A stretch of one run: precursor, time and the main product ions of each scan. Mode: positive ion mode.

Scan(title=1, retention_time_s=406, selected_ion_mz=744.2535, mzs=[73.048,267.000,281.054,297.087,341.021,355.070,359.030,371.100,429.088,445.120,667.176,667.200,744.260], intensities=[2,5,7,3,9,30,4,21,54,10,14,2,100])

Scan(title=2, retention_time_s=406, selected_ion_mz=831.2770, mzs=[59.062,619.007,744.461,812.995,813.054,831.276], intensities=[7,17,14,1,5,100])

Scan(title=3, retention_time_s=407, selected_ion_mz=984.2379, mzs=[281.049,355.070,371.099,415.036,429.087,445.118,489.053,503.111,505.092,579.109,711.108,940.460,949.198,984.237], intensities=[6,17,7,4,12,5,5,4,5,5,4,4,16,100])

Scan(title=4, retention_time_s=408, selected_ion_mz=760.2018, mzs=[223.063,266.998,281.051,297.081,299.060,341.018,355.070,359.027,371.101,429.088,445.119,760.198], intensities=[13,11,17,7,4,22,82,4,94,40,42,100])

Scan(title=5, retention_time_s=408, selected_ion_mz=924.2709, mzs=[223.064,266.999,281.052,297.083,341.018,355.070,359.028,371.101,429.088,445.120,503.107,519.138,889.231,924.266], intensities=[14,12,29,16,32,78,10,100,90,83,24,23,60,85])

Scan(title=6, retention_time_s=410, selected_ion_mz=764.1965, mzs=[355.070,356.070,357.068,358.068,359.067,371.101,372.103,373.100,374.100,375.098,431.089,447.119,579.535,764.201], intensities=[10,9,26,12,9,11,12,29,10,11,8,8,70,100])

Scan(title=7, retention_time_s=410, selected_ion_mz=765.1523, mzs=[356.071,357.070,358.069,359.067,371.099,372.102,373.099,374.098,375.098,376.096,432.086,448.119,579.534,580.538], intensities=[10,18,18,10,8,11,25,24,12,7,8,8,100,71])

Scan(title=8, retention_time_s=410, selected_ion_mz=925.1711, mzs=[281.052,341.019,342.020,355.071,356.072,371.102,372.103,429.089,430.091,445.121,446.122,504.109,520.140,890.234], intensities=[26,31,20,86,66,100,80,82,74,63,60,17,16,76])

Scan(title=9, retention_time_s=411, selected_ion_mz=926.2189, mzs=[341.019,355.071,356.072,357.069,371.103,372.103,373.101,429.090,430.091,431.088,445.121,446.122,447.120,891.233], intensities=[29,86,52,61,100,57,69,72,47,68,55,36,55,91])

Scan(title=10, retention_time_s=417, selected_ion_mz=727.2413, mzs=[59.063,253.091,472.971,560.849,562.849,578.935,604.883,606.890,606.975,667.027,667.244,667.352,708.963,727.242], intensities=[18,5,6,4,5,5,7,5,5,4,11,5,7,100])

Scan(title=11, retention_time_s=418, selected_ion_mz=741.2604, mzs=[59.063,576.897,579.532,590.975,615.212,616.852,637.253,652.933,678.862,680.934,708.179,741.254], intensities=[17,2,7,1,2,3,2,1,1,3,4,100])

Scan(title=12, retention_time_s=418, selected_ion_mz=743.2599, mzs=[59.063,59.077,221.086,532.925,683.249,683.326,683.371,743.264], intensities=[20,3,1,4,1,4,4,100])

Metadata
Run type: standard
Material: lipid standards
Method: positive ion mode
Project: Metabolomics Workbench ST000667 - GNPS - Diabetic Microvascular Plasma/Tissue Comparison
